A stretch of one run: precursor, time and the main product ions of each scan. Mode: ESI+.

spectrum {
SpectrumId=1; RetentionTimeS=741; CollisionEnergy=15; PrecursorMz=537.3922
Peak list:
120.0795[5%]
147.0669[5%]
147.0838[3%]
159.0804[4%]
265.0197[7%]
283.0530[4%]
306.9189[4%]
327.9607[3%]
346.7904[3%]
355.1487[8%]
357.1471[5%]
365.9362[3%]
377.2646[4%]
417.0266[3%]
422.4338[4%]
490.2224[7%]
502.6145[5%]
537.3920[100%]
}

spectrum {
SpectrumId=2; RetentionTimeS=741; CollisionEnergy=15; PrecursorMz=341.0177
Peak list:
106.0883[54%]
107.0471[52%]
110.1055[46%]
129.0694[74%]
158.0930[100%]
159.0920[36%]
177.0850[38%]
184.0880[42%]
225.1405[40%]
239.1266[32%]
240.0807[52%]
263.1595[46%]
273.1660[52%]
273.2079[52%]
300.1574[44%]
301.0747[28%]
315.1314[46%]
341.0156[84%]
}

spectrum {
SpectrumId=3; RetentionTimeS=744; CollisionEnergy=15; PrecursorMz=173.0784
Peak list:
130.0678[100%]
133.0872[36%]
134.0704[40%]
140.0495[68%]
143.8394[32%]
144.0799[75%]
159.1103[34%]
}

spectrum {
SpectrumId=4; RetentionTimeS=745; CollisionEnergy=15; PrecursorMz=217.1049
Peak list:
123.0896[56%]
128.0609[49%]
130.0630[67%]
133.0753[43%]
143.0728[38%]
149.1078[49%]
158.0957[51%]
162.1022[49%]
163.0842[74%]
175.1231[100%]
177.0810[43%]
178.1236[59%]
179.1255[49%]
186.1190[67%]
187.0788[41%]
202.1072[82%]
217.1032[85%]
}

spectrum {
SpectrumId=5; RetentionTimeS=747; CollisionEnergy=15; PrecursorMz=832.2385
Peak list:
147.0668[22%]
149.0441[7%]
207.0316[18%]
221.0847[53%]
222.0831[11%]
266.9990[29%]
281.0495[69%]
282.0542[10%]
327.9619[9%]
341.0176[16%]
355.0685[100%]
356.0690[35%]
357.0657[23%]
357.0720[7%]
400.9810[17%]
415.0359[7%]
416.0417[12%]
832.2308[26%]
}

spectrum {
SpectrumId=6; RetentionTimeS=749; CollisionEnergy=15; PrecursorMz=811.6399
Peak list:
109.1016[4%]
197.0811[3%]
227.1314[5%]
270.1955[3%]
282.0560[5%]
310.2442[4%]
419.8531[4%]
499.3339[5%]
502.3663[3%]
523.4706[12%]
524.4756[4%]
555.4030[8%]
559.4370[4%]
565.4875[4%]
636.8360[3%]
743.6142[4%]
783.3970[4%]
811.6378[100%]
}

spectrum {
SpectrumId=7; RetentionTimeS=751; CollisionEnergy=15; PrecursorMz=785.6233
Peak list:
172.9541[4%]
306.3401[6%]
339.4200[4%]
339.9726[7%]
502.3503[5%]
504.3605[5%]
527.2822[6%]
529.3851[5%]
549.3795[6%]
561.0732[6%]
572.4125[7%]
605.5492[7%]
624.4997[5%]
627.5233[7%]
662.1989[5%]
697.7460[5%]
783.6440[6%]
785.6219[100%]
}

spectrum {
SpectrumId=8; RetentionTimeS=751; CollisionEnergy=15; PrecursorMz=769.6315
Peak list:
109.1030[7%]
179.0078[15%]
369.1209[8%]
397.3620[6%]
467.3716[6%]
487.3812[7%]
489.3624[9%]
495.3995[8%]
495.4076[14%]
496.4033[6%]
521.1790[8%]
558.4734[7%]
579.5338[8%]
621.6145[6%]
649.4227[9%]
687.5566[6%]
737.6406[7%]
769.6289[100%]
}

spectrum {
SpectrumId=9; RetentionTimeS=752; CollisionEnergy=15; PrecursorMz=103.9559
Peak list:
101.8266[100%]
}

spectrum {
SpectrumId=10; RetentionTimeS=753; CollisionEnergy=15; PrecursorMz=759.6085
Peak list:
275.0908[2%]
281.0480[4%]
282.0546[6%]
310.3136[3%]
326.9674[5%]
340.3904[2%]
341.0188[6%]
415.0327[2%]
432.0896[4%]
463.3826[3%]
492.3780[2%]
503.3689[5%]
550.0260[2%]
564.8826[3%]
579.5363[3%]
657.3680[2%]
711.9819[2%]
759.6052[100%]
}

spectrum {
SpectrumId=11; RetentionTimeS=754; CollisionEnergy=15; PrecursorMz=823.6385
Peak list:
221.1148[3%]
247.1279[3%]
496.0401[3%]
502.7256[4%]
537.4822[5%]
541.3915[5%]
542.3793[5%]
551.4645[4%]
567.3900[6%]
567.4038[9%]
568.4094[4%]
583.7370[3%]
613.9851[4%]
716.5494[3%]
734.6220[5%]
821.6658[4%]
823.6292[50%]
823.6426[100%]
}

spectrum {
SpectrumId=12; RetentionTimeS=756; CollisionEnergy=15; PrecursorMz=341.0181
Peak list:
107.0721[40%]
120.0800[46%]
132.0838[85%]
136.0898[44%]
142.9417[88%]
151.0989[48%]
175.1190[59%]
196.0977[46%]
258.1341[41%]
269.9775[56%]
283.9958[100%]
300.2420[39%]
314.9290[41%]
325.9856[61%]
326.9990[41%]
338.3045[41%]
}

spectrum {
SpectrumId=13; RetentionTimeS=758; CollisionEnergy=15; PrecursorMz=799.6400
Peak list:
147.1182[4%]
346.2814[3%]
495.3990[3%]
496.3628[5%]
515.3713[6%]
519.4073[6%]
520.4030[4%]
523.4731[4%]
534.8039[3%]
545.4158[4%]
545.4250[5%]
561.4062[3%]
577.5192[4%]
577.6767[4%]
578.5218[3%]
627.5307[4%]
763.3672[3%]
799.6375[100%]
}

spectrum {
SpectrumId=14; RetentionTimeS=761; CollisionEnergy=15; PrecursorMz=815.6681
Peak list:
173.1319[12%]
314.2741[14%]
343.3369[11%]
517.4219[11%]
519.4095[21%]
519.4336[20%]
521.4628[17%]
545.4210[43%]
545.4584[14%]
577.5184[29%]
599.4948[12%]
599.5112[14%]
601.5159[18%]
603.5546[12%]
695.4302[13%]
760.8630[13%]
815.6569[64%]
815.6779[100%]
}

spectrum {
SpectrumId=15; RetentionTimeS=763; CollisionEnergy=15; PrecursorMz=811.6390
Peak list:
173.1340[7%]
183.1139[5%]
207.1026[5%]
209.0950[4%]
268.1040[8%]
337.1152[4%]
361.2732[6%]
420.7612[5%]
523.4736[6%]
549.4933[6%]
555.4041[6%]
556.4091[4%]
577.5225[6%]
578.5125[5%]
607.5648[5%]
630.5776[5%]
743.6025[5%]
811.6434[100%]
}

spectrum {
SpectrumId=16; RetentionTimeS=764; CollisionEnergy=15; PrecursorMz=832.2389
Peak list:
147.0648[20%]
207.0329[22%]
221.0844[41%]
266.9993[22%]
281.0505[95%]
282.0488[11%]
311.2946[10%]
326.9631[21%]
341.0159[10%]
355.0679[100%]
356.0626[10%]
356.0701[30%]
357.0661[24%]
415.0329[10%]
429.0851[20%]
533.4194[15%]
575.5098[11%]
832.2422[32%]
}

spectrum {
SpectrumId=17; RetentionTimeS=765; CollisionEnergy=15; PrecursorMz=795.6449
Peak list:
123.1138[9%]
308.1483[9%]
371.8170[9%]
473.9728[12%]
493.3873[11%]
495.4028[15%]
496.4058[9%]
521.4142[21%]
522.4216[13%]
523.4374[14%]
527.4007[10%]
537.4471[9%]
541.3738[11%]
663.6376[12%]
729.5972[19%]
764.9238[9%]
773.1958[12%]
795.6454[100%]
}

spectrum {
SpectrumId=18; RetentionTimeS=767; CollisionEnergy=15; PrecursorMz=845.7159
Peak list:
161.1321[11%]
228.2290[10%]
519.4004[11%]
545.4167[39%]
545.4289[21%]
546.4239[11%]
547.4208[13%]
547.4393[19%]
547.7100[10%]
548.4410[15%]
552.5018[12%]
589.4838[95%]
590.4831[26%]
591.4827[10%]
593.4522[14%]
605.5516[26%]
612.9211[10%]
845.7128[100%]
}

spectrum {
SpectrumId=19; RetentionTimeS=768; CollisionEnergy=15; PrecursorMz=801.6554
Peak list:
373.1586[4%]
496.4005[4%]
517.3821[6%]
519.4005[15%]
519.4119[6%]
521.3433[4%]
525.9455[4%]
543.3955[4%]
545.4117[4%]
545.4219[16%]
546.4267[4%]
577.5505[4%]
579.5322[4%]
607.5436[4%]
674.8987[5%]
744.6100[4%]
778.1808[9%]
801.6551[100%]
}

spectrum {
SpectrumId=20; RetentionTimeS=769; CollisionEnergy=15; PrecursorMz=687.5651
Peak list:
147.0679[3%]
167.0361[4%]
207.0346[4%]
222.0800[3%]
266.9985[3%]
319.2235[84%]
320.2267[14%]
341.0236[3%]
343.0163[10%]
383.3173[3%]
397.3235[4%]
423.3423[4%]
483.1736[3%]
587.4601[3%]
595.2751[3%]
641.5922[3%]
655.9009[3%]
687.5629[100%]
}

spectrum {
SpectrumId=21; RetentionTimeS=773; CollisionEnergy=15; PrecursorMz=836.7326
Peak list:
105.0689[31%]
268.9955[35%]
281.0530[37%]
282.0511[38%]
355.0680[39%]
355.8000[42%]
357.0673[100%]
520.4546[27%]
523.4709[42%]
547.4848[38%]
549.4850[35%]
555.4069[53%]
563.4651[33%]
564.4681[38%]
565.4789[90%]
583.8796[29%]
599.5090[26%]
708.9546[30%]
}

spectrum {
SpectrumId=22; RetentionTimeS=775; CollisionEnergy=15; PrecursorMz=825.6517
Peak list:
137.1296[4%]
173.9310[5%]
217.1978[4%]
221.1116[3%]
277.1585[3%]
319.1553[4%]
343.2496[3%]
367.7993[4%]
537.4893[6%]
543.3976[5%]
546.4232[7%]
551.4998[5%]
552.4653[3%]
641.6062[3%]
809.6813[3%]
823.6356[5%]
825.6470[44%]
825.6581[100%]
}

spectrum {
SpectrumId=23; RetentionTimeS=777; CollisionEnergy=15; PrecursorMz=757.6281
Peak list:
266.9971[4%]
281.0515[13%]
341.0179[2%]
342.0130[3%]
393.2561[3%]
416.0356[2%]
483.4283[2%]
493.4215[2%]
531.4499[2%]
549.4838[2%]
557.4488[3%]
573.4860[2%]
577.5202[3%]
579.5281[4%]
602.5170[2%]
684.3627[4%]
701.7781[3%]
757.6288[100%]
}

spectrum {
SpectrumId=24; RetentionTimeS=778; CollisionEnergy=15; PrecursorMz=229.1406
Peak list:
118.0646[45%]
123.0775[45%]
124.0905[72%]
130.0638[36%]
131.0700[98%]
133.0862[67%]
148.0863[100%]
149.0708[31%]
150.0771[67%]
158.0867[52%]
172.0681[33%]
172.1113[43%]
174.1271[53%]
191.0025[59%]
198.1014[36%]
212.2391[40%]
213.1158[48%]
229.1402[50%]
}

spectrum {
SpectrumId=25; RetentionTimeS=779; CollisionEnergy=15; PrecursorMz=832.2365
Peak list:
147.0660[15%]
149.0462[11%]
207.0304[15%]
221.0826[43%]
222.0862[18%]
266.9980[25%]
281.0505[39%]
282.0501[32%]
283.0485[24%]
324.9888[11%]
341.0143[28%]
355.0704[100%]
356.0728[33%]
357.0714[32%]
400.9797[15%]
415.0347[18%]
533.4209[33%]
832.2421[22%]
}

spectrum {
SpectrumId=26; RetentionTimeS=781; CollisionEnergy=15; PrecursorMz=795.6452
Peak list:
313.2735[6%]
316.8176[7%]
436.3521[4%]
495.4077[12%]
496.1179[5%]
521.4157[5%]
523.4655[4%]
524.4783[5%]
541.3912[4%]
541.4224[4%]
577.5185[5%]
588.1674[4%]
605.5569[11%]
623.4979[7%]
649.6089[4%]
650.6212[6%]
657.4104[4%]
795.6445[100%]
}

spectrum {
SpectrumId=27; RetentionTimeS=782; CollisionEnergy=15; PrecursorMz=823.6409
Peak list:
197.0540[6%]
287.1870[6%]
300.2917[7%]
368.1851[6%]
387.0262[6%]
542.3870[7%]
544.4019[6%]
567.4020[10%]
572.6056[9%]
579.5287[6%]
661.5358[7%]
672.1087[8%]
724.2930[6%]
757.6249[8%]
758.6212[7%]
789.3903[7%]
811.6414[6%]
823.6459[100%]
}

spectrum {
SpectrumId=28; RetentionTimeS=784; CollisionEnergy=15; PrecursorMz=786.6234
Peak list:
249.2271[5%]
291.2315[4%]
313.2744[7%]
353.3416[4%]
396.3913[5%]
420.3192[4%]
430.0511[4%]
465.2579[6%]
483.3273[5%]
559.4416[4%]
559.4698[5%]
599.4979[5%]
613.6156[6%]
627.5236[4%]
627.5398[4%]
658.6230[12%]
746.6132[5%]
786.6286[100%]
}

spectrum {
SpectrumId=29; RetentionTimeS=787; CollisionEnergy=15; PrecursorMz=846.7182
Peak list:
277.2157[38%]
332.9600[41%]
545.4217[65%]
547.4334[89%]
548.4346[55%]
551.4985[40%]
565.3802[46%]
567.4005[47%]
567.4326[40%]
567.4424[42%]
573.4875[37%]
589.4728[85%]
589.4860[100%]
590.4780[52%]
590.4904[44%]
591.4955[42%]
605.5408[41%]
846.7172[75%]
}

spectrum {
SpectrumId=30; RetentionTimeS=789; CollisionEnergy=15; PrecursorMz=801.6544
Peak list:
109.0681[7%]
207.1411[5%]
246.1738[6%]
287.2383[6%]
352.7995[4%]
400.9907[4%]
507.4405[6%]
515.3709[6%]
519.4032[8%]
545.4144[9%]
577.5086[5%]
604.2403[7%]
658.1136[7%]
671.6040[9%]
727.9053[5%]
744.6652[7%]
792.8823[4%]
801.6566[100%]
}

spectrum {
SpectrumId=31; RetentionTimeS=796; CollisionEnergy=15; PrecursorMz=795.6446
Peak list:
311.2547[4%]
427.3048[2%]
477.5636[3%]
495.4009[5%]
513.3906[2%]
519.4330[2%]
521.4133[4%]
521.4328[2%]
537.4787[2%]
539.3422[2%]
541.3862[2%]
541.4178[6%]
545.4541[2%]
548.4745[2%]
563.5054[2%]
569.4508[4%]
598.4849[2%]
795.6450[100%]
}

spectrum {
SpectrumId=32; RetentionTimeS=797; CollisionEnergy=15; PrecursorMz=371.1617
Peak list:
149.0778[14%]
149.0822[16%]
166.0959[13%]
184.8911[18%]
205.1295[19%]
210.1100[25%]
222.9350[13%]
250.9700[12%]
259.0580[11%]
265.1668[13%]
266.9995[100%]
268.0000[14%]
311.1864[13%]
341.0228[20%]
342.0152[42%]
355.0648[13%]
356.0626[27%]
371.1611[69%]
}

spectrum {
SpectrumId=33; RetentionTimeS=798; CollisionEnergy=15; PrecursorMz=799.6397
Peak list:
206.8954[3%]
206.9757[2%]
216.9198[4%]
216.9285[3%]
294.2106[2%]
363.2098[2%]
399.8906[2%]
418.3608[2%]
461.2032[4%]
515.3646[4%]
515.3780[4%]
517.3765[3%]
629.5333[4%]
656.8668[2%]
731.6116[3%]
731.6249[2%]
776.9011[3%]
799.6362[100%]
}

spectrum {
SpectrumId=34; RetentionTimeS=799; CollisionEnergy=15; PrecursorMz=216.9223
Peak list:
115.8569[52%]
115.9253[59%]
116.1356[52%]
120.0826[90%]
121.0938[69%]
125.9761[59%]
144.1685[52%]
145.0665[51%]
150.0344[52%]
158.8482[66%]
162.0664[55%]
163.0779[63%]
172.0567[100%]
174.8587[59%]
188.8301[60%]
188.8942[52%]
198.8833[60%]
205.7619[69%]
}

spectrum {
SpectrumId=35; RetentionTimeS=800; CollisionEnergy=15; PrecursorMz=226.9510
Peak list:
123.1162[33%]
124.0835[17%]
124.0878[19%]
133.0626[22%]
136.1076[14%]
146.0688[25%]
147.0905[14%]
148.0871[100%]
149.0832[59%]
152.1807[16%]
153.0730[27%]
157.0724[13%]
166.0639[13%]
172.0877[14%]
190.0977[28%]
195.0912[14%]
202.1350[23%]
211.1133[24%]
}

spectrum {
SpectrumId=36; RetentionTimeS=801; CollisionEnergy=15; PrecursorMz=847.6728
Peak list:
158.9627[16%]
184.0727[38%]
226.9541[39%]
242.9269[20%]
439.1528[17%]
519.4070[18%]
547.4285[28%]
548.4362[16%]
551.4680[15%]
566.8893[26%]
573.4395[15%]
573.4586[15%]
575.1396[22%]
590.4863[25%]
662.6118[19%]
712.8179[14%]
840.5683[17%]
847.6786[100%]
}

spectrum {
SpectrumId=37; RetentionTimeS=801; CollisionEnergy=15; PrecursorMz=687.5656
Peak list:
128.9495[22%]
158.1352[20%]
200.0277[16%]
224.9265[17%]
226.9536[28%]
281.1815[17%]
283.0451[25%]
310.9736[17%]
317.1754[19%]
369.3516[17%]
396.8350[17%]
435.2145[29%]
455.8377[22%]
525.1406[20%]
534.2646[17%]
647.5421[17%]
671.4643[20%]
687.5649[100%]
}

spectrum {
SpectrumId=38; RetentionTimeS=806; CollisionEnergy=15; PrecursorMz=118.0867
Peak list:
102.2099[100%]
118.0847[100%]
}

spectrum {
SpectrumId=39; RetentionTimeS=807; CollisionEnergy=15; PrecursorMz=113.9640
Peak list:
100.3108[58%]
100.7589[100%]
101.2994[92%]
101.6420[63%]
104.4599[88%]
107.6642[58%]
107.8225[92%]
109.0348[71%]
111.8877[67%]
112.4293[58%]
}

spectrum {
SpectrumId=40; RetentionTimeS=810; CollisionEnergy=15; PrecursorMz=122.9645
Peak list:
114.3609[100%]
}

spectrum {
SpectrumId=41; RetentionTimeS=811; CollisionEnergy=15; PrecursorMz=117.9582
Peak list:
104.0520[48%]
104.9193[46%]
106.9889[33%]
114.9989[100%]
115.8936[35%]
}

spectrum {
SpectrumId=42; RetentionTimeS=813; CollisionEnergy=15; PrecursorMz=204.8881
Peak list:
104.9599[37%]
106.9983[37%]
113.9663[34%]
116.9646[46%]
117.9585[37%]
132.8888[41%]
138.0035[70%]
140.1403[100%]
149.9031[68%]
163.0316[37%]
166.8417[46%]
188.1078[49%]
194.9076[37%]
}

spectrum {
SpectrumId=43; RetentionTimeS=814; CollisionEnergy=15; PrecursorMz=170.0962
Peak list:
114.9601[63%]
124.0864[82%]
130.0147[100%]
156.0851[82%]
167.0765[94%]
}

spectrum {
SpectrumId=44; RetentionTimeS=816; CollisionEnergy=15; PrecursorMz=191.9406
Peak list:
107.0484[52%]
109.0843[16%]
112.0279[14%]
113.0605[16%]
113.9618[32%]
121.8378[53%]
131.1172[14%]
132.8812[15%]
140.9719[17%]
153.0314[28%]
160.1202[20%]
161.0668[20%]
161.1634[20%]
162.9635[15%]
164.1962[20%]
167.1174[23%]
168.0383[100%]
188.9187[14%]
}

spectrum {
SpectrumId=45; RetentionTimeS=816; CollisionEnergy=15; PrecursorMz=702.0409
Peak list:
143.0815[39%]
176.0828[34%]
263.9449[37%]
280.1972[29%]
299.7924[100%]
308.7893[33%]
382.7124[29%]
451.8171[31%]
459.7672[50%]
478.9426[34%]
507.6104[35%]
515.5339[42%]
545.0242[41%]
546.8469[38%]
601.9910[28%]
643.7001[40%]
654.6343[48%]
673.3301[46%]
}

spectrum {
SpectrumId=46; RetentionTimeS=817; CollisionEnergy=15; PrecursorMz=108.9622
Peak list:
103.2826[100%]
}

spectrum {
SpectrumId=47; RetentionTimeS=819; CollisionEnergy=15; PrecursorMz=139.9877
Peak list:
100.0057[41%]
102.0150[39%]
102.9481[71%]
105.8770[83%]
108.0058[43%]
112.0097[100%]
125.0290[76%]
125.0442[95%]
132.8446[34%]
134.9893[34%]
}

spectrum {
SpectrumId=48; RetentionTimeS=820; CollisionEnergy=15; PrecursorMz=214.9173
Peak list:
115.0354[42%]
115.0560[33%]
116.9344[64%]
118.9212[44%]
134.9415[45%]
136.9228[53%]
136.9318[100%]
174.1875[62%]
175.0545[41%]
176.8979[42%]
179.7828[24%]
192.8091[38%]
194.9721[26%]
197.9227[33%]
205.8971[30%]
}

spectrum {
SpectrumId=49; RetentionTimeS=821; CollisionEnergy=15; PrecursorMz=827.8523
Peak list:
408.4234[43%]
423.0257[96%]
516.6858[50%]
536.6566[57%]
571.3232[43%]
580.1488[100%]
602.5994[46%]
604.3373[74%]
629.1837[79%]
671.0037[46%]
708.4869[44%]
720.0840[54%]
748.0315[46%]
748.8687[72%]
765.3781[54%]
782.6843[57%]
788.0301[60%]
824.6747[92%]
}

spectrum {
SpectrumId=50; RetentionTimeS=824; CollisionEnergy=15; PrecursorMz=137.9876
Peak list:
108.2443[100%]
}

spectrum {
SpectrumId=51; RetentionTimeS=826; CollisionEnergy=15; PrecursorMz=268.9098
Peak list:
112.9020[49%]
116.9084[65%]
125.8667[51%]
140.9157[89%]
144.9400[78%]
148.9226[69%]
154.8944[82%]
159.9201[53%]
165.0221[51%]
171.8560[49%]
180.9174[59%]
180.9225[83%]
182.9541[47%]
192.8789[53%]
200.1496[57%]
201.8964[75%]
209.9371[100%]
212.8779[67%]
}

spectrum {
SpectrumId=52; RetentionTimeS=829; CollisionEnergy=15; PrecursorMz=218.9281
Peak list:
102.1384[100%]
111.8946[24%]
118.9195[54%]
120.9530[38%]
122.9500[15%]
138.9622[68%]
140.9612[20%]
143.0691[26%]
146.9485[16%]
149.9276[16%]
152.0042[21%]
156.9704[27%]
157.9637[23%]
160.9148[16%]
162.9753[21%]
171.9443[28%]
180.9819[29%]
210.8812[16%]
}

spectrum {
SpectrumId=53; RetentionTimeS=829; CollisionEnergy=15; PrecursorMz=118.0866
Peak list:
118.0872[100%]
}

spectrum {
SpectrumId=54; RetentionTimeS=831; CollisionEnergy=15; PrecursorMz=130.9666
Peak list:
113.3488[100%]
}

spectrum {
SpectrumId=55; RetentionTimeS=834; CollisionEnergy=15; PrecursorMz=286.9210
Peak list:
111.8922[10%]
112.9002[12%]
129.0217[19%]
134.9173[11%]
143.0821[10%]
147.9025[9%]
150.9216[9%]
151.0747[8%]
192.8697[16%]
209.8755[100%]
210.0515[9%]
213.7989[13%]
217.8799[12%]
228.9400[12%]
229.8766[15%]
230.8918[17%]
245.8935[16%]
265.8327[9%]
}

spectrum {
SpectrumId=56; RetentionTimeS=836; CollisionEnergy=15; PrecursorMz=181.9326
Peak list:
120.0436[100%]
121.9533[54%]
136.1009[54%]
138.1008[100%]
140.9601[50%]
147.8971[54%]
166.0863[57%]
178.9190[54%]
}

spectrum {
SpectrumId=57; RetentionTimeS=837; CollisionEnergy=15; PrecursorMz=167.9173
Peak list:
112.9536[54%]
112.9605[100%]
126.0326[57%]
128.0631[97%]
129.0114[43%]
166.0776[66%]
}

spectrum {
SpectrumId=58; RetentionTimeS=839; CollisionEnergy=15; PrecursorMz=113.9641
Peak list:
102.0928[82%]
112.0125[100%]
}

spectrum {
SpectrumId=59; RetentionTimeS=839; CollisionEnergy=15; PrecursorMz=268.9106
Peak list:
120.9530[26%]
130.9084[33%]
145.9949[28%]
149.1487[34%]
149.9056[100%]
151.9114[33%]
158.8997[22%]
166.9323[29%]
180.9208[27%]
192.9143[23%]
193.0207[24%]
199.7806[31%]
200.9472[24%]
210.9103[26%]
220.8828[33%]
223.1143[34%]
258.2530[30%]
265.7471[33%]
}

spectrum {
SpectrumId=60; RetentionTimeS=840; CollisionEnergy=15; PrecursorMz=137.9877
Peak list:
134.9220[100%]
}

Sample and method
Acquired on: Waters SYNAPT G2-S
